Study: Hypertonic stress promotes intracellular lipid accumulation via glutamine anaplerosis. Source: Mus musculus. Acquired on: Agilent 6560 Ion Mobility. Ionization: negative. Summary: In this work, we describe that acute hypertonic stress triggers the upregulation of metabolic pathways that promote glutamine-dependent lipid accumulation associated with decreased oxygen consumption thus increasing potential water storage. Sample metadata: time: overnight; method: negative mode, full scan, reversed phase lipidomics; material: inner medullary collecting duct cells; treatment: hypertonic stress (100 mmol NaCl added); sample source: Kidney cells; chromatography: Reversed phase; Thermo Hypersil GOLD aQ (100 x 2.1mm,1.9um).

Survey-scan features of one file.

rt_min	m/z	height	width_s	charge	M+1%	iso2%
27.90	201.1129	1.0e4	11	-	-	-
27.95	244.9980	9.3e3	67	-	-	-
28.04	323.0124	1.1e4	46	-	-	-
28.05	355.0171	1.1e4	60	-	-	-
28.18	301.0017	8.0e3	7	-	-	-
28.23	262.9934	1.0e4	20	-	-	-
28.23	264.9946	9.0e3	31	-	-	-
28.30	294.9943	8.0e3	14	-	-	-
28.32	262.9976	9.9e3	27	-	-	-
28.32	236.9966	8.7e3	90	-	-	-
28.35	326.9962	1.1e4	40	-	-	-
28.35	419.0205	7.8e3	24	-	-	-
28.38	385.0111	8.8e3	19	-	-	-
28.43	269.0006	1.1e4	67	-	-	-
28.45	215.1287	1.4e4	8	-	-	-
28.45	242.9890	1.2e4	115	-	-	-
28.45	254.9874	1.1e4	55	-	-	-
28.47	304.9984	8.1e3	13	-	-	-
28.52	387.0163	1.0e4	111	-	-	-
28.53	305.0037	7.8e3	9	-	-	-
28.58	262.9974	1.1e4	34	-	-	-
28.62	280.9994	9.7e3	63	-	-	-
28.62	301.0045	9.5e3	67	-	-	-
28.65	305.0030	8.4e3	9	-	-	-
28.65	299.0012	7.8e3	36	-	-	-
28.67	286.9970	1.2e4	76	-	-	-
28.67	419.0010	9.5e3	13	-	-	-
28.73	419.0305	7.9e3	13	-	-	-
28.80	337.0025	8.8e3	13	-	-	-
28.80	447.0175	8.5e3	12	-	-	-
28.82	355.0115	1.0e4	21	-	-	-
28.82	331.0001	8.7e3	11	-	-	-
28.82	266.9874	8.5e3	100	-	-	-
28.87	298.9977	1.1e4	42	-	-	-
28.88	483.0196	8.1e3	18	-	-	-
28.90	451.0061	1.0e4	18	-	-	-
28.90	292.9912	8.0e3	25	-	-	-
28.91	431.0145	8.4e3	33	-	-	-
28.93	417.0136	9.9e3	45	-	-	-
28.93	284.9988	8.7e3	83	-	-	-
28.95	483.0104	1.0e4	5	1	25	-
28.98	304.9976	8.9e3	29	-	-	-
28.98	459.0192	7.7e3	41	-	-	-
29.00	313.0022	8.6e3	78	-	-	-
29.01	229.1441	1.7e4	9	1	13	-
29.01	327.0013	8.9e3	51	-	-	-
29.03	264.9926	1.0e4	68	-	-	-
29.08	381.0078	9.1e3	34	-	-	-
29.10	451.0153	9.2e3	16	-	-	-
29.13	289.0061	9.3e3	56	-	-	-
29.15	254.9917	8.6e3	9	-	-	-
29.16	262.9937	7.8e3	20	-	-	-
29.18	337.0033	1.1e4	44	-	-	-
29.20	298.9938	8.2e3	8	-	-	-
29.21	283.0007	8.2e3	35	-	-	-
29.23	533.0247	8.3e3	31	1	28	-
29.23	475.0149	7.8e3	7	-	-	-
29.25	431.0132	9.5e3	34	-	-	-
29.25	272.9959	8.3e3	24	-	-	-
29.25	379.0094	7.9e3	9	-	-	-
29.28	381.0037	9.8e3	12	-	-	-
29.28	236.9941	8.6e3	12	-	-	-
29.31	269.0032	8.4e3	10	-	-	-
29.33	557.0269	7.9e3	42	-	-	-
29.33	289.0026	7.7e3	12	-	-	-
29.36	304.9947	9.1e3	9	-	-	-
29.38	355.0092	1.1e4	45	-	-	-
29.40	395.0082	9.9e3	58	-	-	-
29.45	493.0210	8.8e3	64	-	-	-
29.45	361.0072	8.2e3	79	-	-	-
29.48	236.9964	7.9e3	14	-	-	-
29.50	451.0130	9.6e3	9	-	-	-
29.50	495.0179	9.4e3	44	-	-	-
29.53	274.9923	8.1e3	7	-	-	-
29.55	243.1600	2.2e4	9	1	16	-
29.61	236.9933	8.3e3	8	-	-	-
29.64	495.0087	1.0e4	5	-	-	-
29.68	207.1386	8.0e3	7	-	-	-
